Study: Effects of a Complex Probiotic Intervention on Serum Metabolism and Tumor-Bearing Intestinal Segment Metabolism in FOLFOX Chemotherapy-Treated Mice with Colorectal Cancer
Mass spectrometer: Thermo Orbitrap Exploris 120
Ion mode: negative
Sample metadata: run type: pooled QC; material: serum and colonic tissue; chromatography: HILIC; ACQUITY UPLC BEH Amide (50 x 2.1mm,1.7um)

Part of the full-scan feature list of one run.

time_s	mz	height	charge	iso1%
35	83.170	5.6e5	-	-
35	708.495	4.6e5	-	-
35	573.450	4.1e5	-	-
35	80.391	3.7e5	-	-
35	718.478	3.6e5	-	-
35	547.435	3.6e5	-	-
35	267.071	3.1e5	-	-
35	79.957	1.9e5	-	-
36	301.103	1.5e6	-	-
36	720.493	7.7e5	-	-
36	265.107	6.3e5	-	-
36	829.575	5.1e5	-	-
36	770.567	5.1e5	1	53
36	734.509	4.7e5	-	-
36	279.071	3.8e5	-	-
36	627.360	3.7e5	-	-
36	421.330	3.7e5	-	-
36	964.609	3.5e5	-	-
36	91.066	1.0e6	-	-
36	465.356	4.5e5	-	-
36	84.723	3.7e5	-	-
37	145.050	8.0e5	-	-
37	343.102	6.3e5	-	-
37	241.573	4.5e5	-	-
37	204.145	2.7e5	-	-
37	799.557	8.8e5	-	-
37	88.064	5.0e5	-	-
37	626.858	4.0e5	-	-
38	142.060	1.8e6	-	-
38	151.039	1.4e6	-	-
38	266.139	1.3e6	-	-
38	239.128	1.2e6	-	-
38	117.070	1.2e6	-	-
38	359.185	1.2e6	-	-
38	252.159	1.0e6	-	-
38	228.159	8.7e5	-	-
38	473.362	8.5e5	-	-
38	240.159	8.3e5	-	-
38	107.050	8.0e5	-	-
38	161.999	8.0e5	-	-
38	147.011	7.9e5	-	-
38	795.546	7.5e5	-	-
38	339.107	7.2e5	-	-
38	449.362	5.9e5	-	-
38	491.372	5.6e5	-	-
38	250.144	5.0e5	-	-
38	876.558	5.0e5	-	-
38	254.175	4.7e5	-	-
38	214.144	4.7e5	-	-
38	90.951	4.5e5	-	-
38	784.619	3.9e5	-	-
38	696.493	3.9e5	-	-
38	493.388	3.9e5	-	-
38	111.008	3.7e5	-	-
38	163.025	3.6e5	-	-
38	522.232	3.6e5	-	-
38	940.557	3.6e5	-	-
38	136.040	3.3e5	-	-
38	902.569	3.0e5	-	-
38	520.245	2.8e5	-	-
38	166.050	2.6e5	-	-
39	287.007	1.7e6	-	-
39	883.531	1.6e6	-	-
39	335.221	1.5e6	-	-
39	226.144	1.5e6	-	-
39	512.268	1.4e6	1	48
39	163.039	1.3e6	-	-
39	283.190	1.2e6	-	-
39	284.266	1.2e6	-	-
39	945.632	1.2e6	-	-
39	366.118	1.2e6	-	-
39	351.216	1.1e6	-	-
39	329.232	1.1e6	-	-
39	519.403	9.1e5	1	37
39	309.279	9.1e5	-	-
39	277.216	8.7e5	-	-
39	119.016	8.6e5	-	-
39	521.419	8.6e5	1	30
39	349.149	8.5e5	-	-
39	175.024	8.3e5	-	-
39	794.536	7.6e5	-	-
39	227.201	7.6e5	-	-
39	201.112	7.2e5	-	-
39	888.593	6.8e5	1	60
39	147.044	6.6e5	-	-
39	76.970	6.1e5	-	-
39	496.271	5.9e5	1	44
39	199.133	5.9e5	-	-
39	281.175	5.8e5	-	-
39	517.388	5.8e5	-	-
39	142.998	5.7e5	-	-
39	496.245	5.6e5	-	-
39	389.268	5.2e5	-	-
39	593.476	4.7e5	-	-
39	549.450	4.3e5	-	-
39	551.465	4.2e5	-	-
39	102.019	4.2e5	-	-
39	904.586	4.1e5	-	-
39	327.217	4.0e5	-	-
39	183.102	3.9e5	-	-
